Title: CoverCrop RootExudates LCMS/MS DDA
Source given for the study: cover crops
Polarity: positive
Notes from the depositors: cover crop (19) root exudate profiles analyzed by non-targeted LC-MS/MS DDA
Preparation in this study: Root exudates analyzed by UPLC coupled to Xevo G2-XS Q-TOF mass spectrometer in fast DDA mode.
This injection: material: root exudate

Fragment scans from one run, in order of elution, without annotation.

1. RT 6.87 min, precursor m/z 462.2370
strong (>30%): 100.8705 171.0465 177.1395 183.1259 229.1219 236.1438 253.2033 261.1739 264.1895 265.1578 267.8757 279.2097 287.1647 305.8981 307.1392 315.2353 336.1037 345.2195 352.2337 365.2249 369.1299 376.2107 423.2270 426.2716 443.1925 444.0630 444.3015 445.2925

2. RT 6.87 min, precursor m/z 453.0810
strong (>30%): 149.0236 207.0731 207.1793 229.0481 229.0594 265.1049 265.1162
medium (5-30%): 123.0908 131.0712 133.1017 171.0039 199.1491 201.1143 207.0586 227.0659 236.1142 254.1697 289.1648 297.2253 315.2400 326.0145 375.3130 393.1942 399.3013 407.3457 412.1419 422.2252 435.3273

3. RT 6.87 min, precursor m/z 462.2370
strong (>30%): 120.0610 208.9809 220.1322 222.9028 247.1629 260.1389 266.1685 267.1780 283.1808 285.1957 291.0259 302.1953 311.1873 311.2073 357.1757 383.2194 393.1605 395.1554 402.1787 419.2552 422.1574 425.2440 427.2688 427.2903 444.2868 448.2926 460.1985 462.2358

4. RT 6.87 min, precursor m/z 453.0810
strong (>30%): 207.0665 229.0472 265.1095 395.0804
medium (5-30%): 109.1089 127.0211 135.0886 145.1038 149.0202 163.0773 185.0627 189.0589 197.0941 208.0677 208.0863 223.1142 229.0606 230.0479 251.1509 254.1823 262.1259 266.1064 266.1243 278.1298 288.2183 289.1979 295.0756 391.2510

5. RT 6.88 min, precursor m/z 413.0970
strong (>30%): 149.0241 189.0546 297.0406
medium (5-30%): 207.0630 298.0506 355.0827 373.1961
weak (<5%): 356.0869

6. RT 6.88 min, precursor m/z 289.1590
strong (>30%): 143.0916 171.0810 229.1242
medium (5-30%): 81.0689 110.0013 128.0682 133.0993 136.1275 143.0808 144.0619 146.0196 155.0858 163.0641 169.1052 172.0833 172.0905 174.1057 178.0860 179.0862 183.1123 193.0999 195.0760 239.0882 239.1154 260.1953 271.2400 272.1100 273.0946

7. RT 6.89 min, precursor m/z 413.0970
strong (>30%): 149.0237 189.0547 297.0399
medium (5-30%): 207.0661 298.0437 355.0759 355.0908 373.2010
weak (<5%): 150.0262 190.0594 356.0910

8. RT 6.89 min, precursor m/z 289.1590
strong (>30%): 171.0795
medium (5-30%): 117.0660 128.0621 136.9970 143.0903 149.0693 159.1168 169.1076 172.0848 183.1160 199.1172 224.0787 229.1257 242.2030 249.1237 260.1552 262.0963 271.2062
weak (<5%): 128.0759 128.1097 136.1025 142.0806 188.9996 202.9271 207.0716 212.1201 216.1154 225.0958

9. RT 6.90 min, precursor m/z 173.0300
strong (>30%): 115.0551 127.0552
medium (5-30%): 77.0394 91.0575 107.0522 116.0569 116.0655 117.0695 126.0467 128.0608 131.0473
weak (<5%): 103.0518 117.0762

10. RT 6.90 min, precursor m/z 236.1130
strong (>30%): 221.1206
medium (5-30%): 208.1127 220.1146 222.1261

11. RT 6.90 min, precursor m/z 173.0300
strong (>30%): 115.0547 127.0545
medium (5-30%): 91.0531 91.0610 116.0611 117.0709 126.0455 131.0487 144.0593
weak (<5%): 128.0557 128.0640 145.0716

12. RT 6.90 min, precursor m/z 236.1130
strong (>30%): 221.1209
medium (5-30%): 208.1200 220.1121 222.1240
weak (<5%): 222.1322

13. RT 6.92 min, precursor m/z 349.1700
strong (>30%): 109.0707 217.0849 259.1707 265.1656 267.1277 289.0961 289.1849 331.1921
medium (5-30%): 123.1167 149.0177 149.9757 167.0369 176.0035 205.1231 205.1543 217.0947 221.0657 221.0863 229.0821 247.0942 248.0339 267.0639 267.1522 290.1430 290.1850 291.1543 308.0825 333.2034

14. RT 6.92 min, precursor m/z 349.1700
strong (>30%): 119.0433 123.1134 130.9757 153.0574 159.0704 165.0625 217.1324 220.1319 221.1132 223.1447 231.1724 289.1823 290.1071 308.1953 331.1865 334.1243 335.1230
medium (5-30%): 93.0739 111.0499 121.0826 123.1295 134.0998 178.0861 205.0690 222.1173 230.9115 235.1074 305.1660

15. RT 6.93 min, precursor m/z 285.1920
strong (>30%): 81.0655 83.0945 91.0501 93.0704 95.0867 111.9655 117.0721 131.0859 131.0943 133.0973 135.1191 143.0865 145.1006 147.1158 149.1459 157.1077 159.1007 159.1227 161.1326 173.1342 185.1320 191.1539 197.1288 212.1413 225.1670 240.2276 240.2424 267.2119

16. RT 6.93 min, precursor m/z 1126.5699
strong (>30%): 670.3839 670.4078 671.4033 802.4399 803.4437 964.4984 1126.5660
medium (5-30%): 292.1050 457.1976 520.2614 653.3911 671.3771 749.4116 785.4363 802.4110 834.4720 879.4361 880.9151 928.4617 942.2559 947.5034 965.4827 965.5031 965.5361 966.5355 1091.5208
weak (<5%): 671.4416 1005.3189

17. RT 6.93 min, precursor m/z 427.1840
strong (>30%): 123.0832 125.0622 142.0765 203.1493 209.1374 212.2050 227.1779 230.1725 260.1443 260.1659 279.2144 307.2217 312.2338 352.2384 366.1966 373.2718 387.1688 387.2063 391.2696 409.2742 409.2894 410.2496 410.3246 427.1812
medium (5-30%): 217.1583 295.2042 330.3138 393.2917

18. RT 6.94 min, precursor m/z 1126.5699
strong (>30%): 670.3975 802.4443 964.4942
medium (5-30%): 426.2835 651.3010 671.3990 676.3860 802.4016 803.4534 965.4948 965.5369
weak (<5%): 345.1731 652.3622 698.5919 832.4357 941.4352 1109.5488

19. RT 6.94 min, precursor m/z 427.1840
strong (>30%): 185.0880 211.1523 253.0920 255.1344 287.1682 297.1723 386.1703 387.1984 392.2895 400.2156 410.1824 427.1875
medium (5-30%): 69.0695 143.0853 161.1373 175.1557 185.1340 193.1615 217.1071 255.1782 286.1814 293.1394 301.1804 381.2050 387.1646 391.2008 391.2785 409.2557

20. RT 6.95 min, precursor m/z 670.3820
strong (>30%): 134.0595 152.0713 388.2132 670.3901
medium (5-30%): 134.0699 135.0642 147.1183 159.1146 173.1348 187.1612 201.1734 217.1699 219.1367 221.1529 231.1857 235.1823 237.1533 247.1690 290.0952 299.8383 336.1610 389.2170 412.2086 435.3149 464.2733 465.2964 483.3125 652.3868

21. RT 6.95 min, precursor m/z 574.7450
strong (>30%): 134.0635 152.0727 342.1801 523.0060
medium (5-30%): 103.9813 113.0950 160.1248 173.0607 185.1252 187.1423 191.1472 193.1242 215.0764 219.1394 273.0919 281.1896 317.1435 333.0794 356.2202 428.0800 495.2654 496.1430 516.1752 539.1837 545.8044 548.3176 556.3115 557.2386

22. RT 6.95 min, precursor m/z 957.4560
strong (>30%): 957.4488
medium (5-30%): 815.1923
weak (<5%): 152.0668 339.1606 430.2029 469.0485 485.0639 486.1340 499.2888 503.1337 509.2952 513.3015 573.2778 630.3101 649.6710 750.9487 759.7175 784.3046 790.4120 794.5217 827.1594 835.9290 840.5389 854.8141 891.4182 899.9809 923.4930 940.2687

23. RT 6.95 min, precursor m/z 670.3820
strong (>30%): 134.0613 152.0695 152.0768 388.2136
medium (5-30%): 116.0483 131.0841 133.1009 135.0645 173.1342 187.1509 219.1338 219.1449 235.1718 237.1504 238.1612 247.1747 388.2265 389.2106 389.2238 416.2506
weak (<5%): 201.1274 388.2524 455.2623 484.3161

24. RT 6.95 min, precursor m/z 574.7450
strong (>30%): 134.0600 134.0666 152.0715
medium (5-30%): 85.0358 133.0949 135.0656 145.0976 149.1463 159.1137 245.1398 273.1001 283.1067 288.1730 347.1518 359.1590 359.2421 388.2512 400.7386 408.7591 439.1982 489.1551 497.0445 497.1470 530.3510 534.1749 534.2803 545.2994 564.3922

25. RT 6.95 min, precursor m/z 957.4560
strong (>30%): 508.0948 957.4448
medium (5-30%): 149.0992 269.1488 332.0921 351.2131 385.9152 405.1027 448.0776 509.7039 544.1453 555.2746 702.3950 822.8909 828.1539 906.8391 918.8585 924.4126 928.8452 940.3270 949.7747
weak (<5%): 129.0956 140.0679 273.2261 669.1885 935.8960 948.9496 949.8452

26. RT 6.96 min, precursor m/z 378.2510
strong (>30%): 296.2035
medium (5-30%): 119.0221 134.0592 297.2079 338.1766
weak (<5%): 337.1614 338.1620

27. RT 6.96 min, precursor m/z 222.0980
strong (>30%): 206.0966 207.1031
medium (5-30%): 103.0636 149.0509 165.0667 165.0753 166.0802 179.0758 179.0873 190.0618 190.0917 192.0779 194.0691 206.1070 208.1126
weak (<5%): 135.0805 181.0961 191.7801

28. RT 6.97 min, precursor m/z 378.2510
strong (>30%): 296.2031
medium (5-30%): 95.0890 134.0588 134.0676 135.0839 231.1220 297.2031 332.2374 338.1703 344.0885
weak (<5%): 107.0832 168.1446 337.1659 338.1809

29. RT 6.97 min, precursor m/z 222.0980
strong (>30%): 207.1066
medium (5-30%): 92.0598 150.1374 165.0667 166.0792 179.0842 191.0807 206.0960 206.1058 208.1084
weak (<5%): 79.0569 164.0691 165.0777 167.0861 192.0826 194.1094 220.1102

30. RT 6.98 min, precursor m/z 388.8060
strong (>30%): 134.0622
medium (5-30%): 91.0525 95.0853 109.1060 135.0621 144.9996 152.0676 171.1249 177.0801 180.1356 183.1196 207.1087 248.0566 254.2199 258.0523 262.0533 276.0522 327.1963 329.1698 343.2300 370.1952
weak (<5%): 144.0549 183.0361 198.1339 225.1220 258.1176 286.8000 291.0926

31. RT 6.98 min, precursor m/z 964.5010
strong (>30%): 670.3978 802.4395
medium (5-30%): 388.2161 671.3955 671.4193 712.4001 803.4352 803.4631 964.5093
weak (<5%): 389.2262

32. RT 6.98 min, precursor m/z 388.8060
strong (>30%): 106.0749 134.0601 135.0639 139.0449 183.1184 287.1852 331.2573
medium (5-30%): 116.0472 118.0660 126.0580 145.0514 147.0408 151.0937 157.8825 235.1544 235.9939 247.1507 261.0459 271.2280 290.2194 294.1768 313.1812 345.2933 347.2407 348.2151 354.1928 385.1295 387.1505

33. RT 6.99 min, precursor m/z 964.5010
strong (>30%): 670.3953 671.3944 802.4308 803.4437
medium (5-30%): 388.2129 712.4109 802.4561 804.4450 947.4916
weak (<5%): 388.1981 652.3836

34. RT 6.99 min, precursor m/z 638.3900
strong (>30%): 134.0605 152.0711
medium (5-30%): 433.3113 451.3231 469.3325 620.3965
weak (<5%): 153.0756

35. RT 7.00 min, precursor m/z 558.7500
strong (>30%): 134.0603 152.0711
weak (<5%): 135.0638

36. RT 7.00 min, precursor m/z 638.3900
strong (>30%): 134.0600 152.0709
medium (5-30%): 433.3113 451.3227 469.3325 620.3979
weak (<5%): 415.3056 452.3276

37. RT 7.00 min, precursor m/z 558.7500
strong (>30%): 134.0606
medium (5-30%): 135.0640 152.0712

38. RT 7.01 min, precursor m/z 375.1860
strong (>30%): 329.2083 345.2068 357.2055
medium (5-30%): 91.0598 107.0910 199.1528 229.1092 256.2674 275.1228 279.0651 287.0912 296.1638 330.2119 330.2394 334.8413 337.7016 346.2091 358.2229 358.2745
weak (<5%): 95.0764 102.0873 195.1543 276.0402 334.1440 345.2237

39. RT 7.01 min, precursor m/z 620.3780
strong (>30%): 134.0618 152.0713
medium (5-30%): 135.0621 152.0789 153.0738 207.1813 213.1329 433.3093 433.3301 451.3346 469.3310 516.8760 620.3792
weak (<5%): 135.0822 215.1413 283.1778 337.1677 405.3201 423.3215 451.3072 452.3585 470.3468

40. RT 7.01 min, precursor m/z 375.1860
strong (>30%): 329.2113 357.2065
medium (5-30%): 122.0643 127.0838 138.0929 143.0939 167.0443 177.1312 185.1418 191.0738 191.1185 203.0556 219.0545 223.1505 228.1115 233.1182 247.1114 256.2619 257.1239 276.1633 329.2319 330.2201 331.1926 344.1829 345.2052 346.2025 357.1377 358.2126

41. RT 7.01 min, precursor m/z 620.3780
strong (>30%): 134.0616 152.0692 152.0774 451.3204
medium (5-30%): 134.0722 135.0656 153.0759 183.1147 213.1316 232.1467 257.1418 275.1816 302.0833 342.2055 342.2158 355.2804 424.2721 433.3054 433.3245 438.1339 452.3130 469.3370 476.7230 527.3085 558.3289 575.2998 608.0158 620.3722

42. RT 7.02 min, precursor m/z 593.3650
strong (>30%): 207.1792 453.3376 454.3456
medium (5-30%): 189.1625 207.1692 393.3246 417.3182 435.3302 436.3372 471.3400 471.3606 472.3510 593.3569
weak (<5%): 208.1800 231.1357

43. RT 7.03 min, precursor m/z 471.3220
strong (>30%): 189.1628 207.1758 435.3288 453.3385
medium (5-30%): 119.0911 133.1050 147.1156 175.1486 185.1366 189.1747 201.1274 203.1437 207.1899 208.1798 231.1312 231.1457 253.1951 277.2014 393.3145 393.3320 394.3211 395.2918 409.3246 411.3300 417.3165 428.3269 436.3375 454.3393

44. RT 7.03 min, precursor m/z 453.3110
strong (>30%): 189.1610 207.1747 231.1394 435.3291
medium (5-30%): 107.0890 119.0786 119.0868 133.0972 135.1147 135.1198 149.1344 157.1022 161.1299 185.1328 187.1453 189.1765 208.1857 209.0853 213.1305 232.1390 237.1706 267.1838 393.3246 406.2156 413.0811 417.3201 425.3478 436.3256

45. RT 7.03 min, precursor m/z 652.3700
strong (>30%): 134.0597 152.0721
medium (5-30%): 134.0683 153.0747
weak (<5%): 289.1338

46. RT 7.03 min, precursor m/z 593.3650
strong (>30%): 207.1748 453.3392 454.3424 471.3489
medium (5-30%): 189.1644 208.1760 231.1394 393.3226 395.2988 411.3259 417.3185 435.3278 441.3435 472.3404 472.3564 472.3702 593.3705
weak (<5%): 133.1070 175.1150 203.1403 425.3416 436.3311 583.7471

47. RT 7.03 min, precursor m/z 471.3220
strong (>30%): 189.1621 207.1758 435.3251 453.3387 454.3423
medium (5-30%): 98.0735 109.1030 133.1022 135.1190 159.1162 173.1379 189.1717 203.1429 208.1806 215.1402 223.1481 231.1414 238.2128 265.2021 409.3199 411.3325 412.3260 417.3160 425.3488 427.3174 427.3347 436.3351 441.3409

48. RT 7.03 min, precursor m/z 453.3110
strong (>30%): 143.0878 189.1629 189.1699 207.1706 207.1812 213.1304 231.1424 435.3394 436.3309
medium (5-30%): 133.1145 149.1284 149.1400 163.1522 171.0882 179.1405 189.1028 199.1535 203.1439 208.1702 215.1356 227.1459 227.1556 281.1837 382.6768 417.3149 423.3279 425.3425 435.3218

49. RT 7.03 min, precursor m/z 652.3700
strong (>30%): 134.0618 152.0717
medium (5-30%): 77.0411 353.2379 454.3170 465.7788 502.3469 520.1041 635.2362
weak (<5%): 333.2686 384.6515 384.6892 425.2639 428.3026 483.2994 483.3232 565.1314 571.2728 581.3144

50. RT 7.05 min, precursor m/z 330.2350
strong (>30%): 116.0706 270.2434
medium (5-30%): 271.2468

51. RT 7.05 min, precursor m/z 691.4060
strong (>30%): 357.2048
medium (5-30%): 358.2071 691.3975
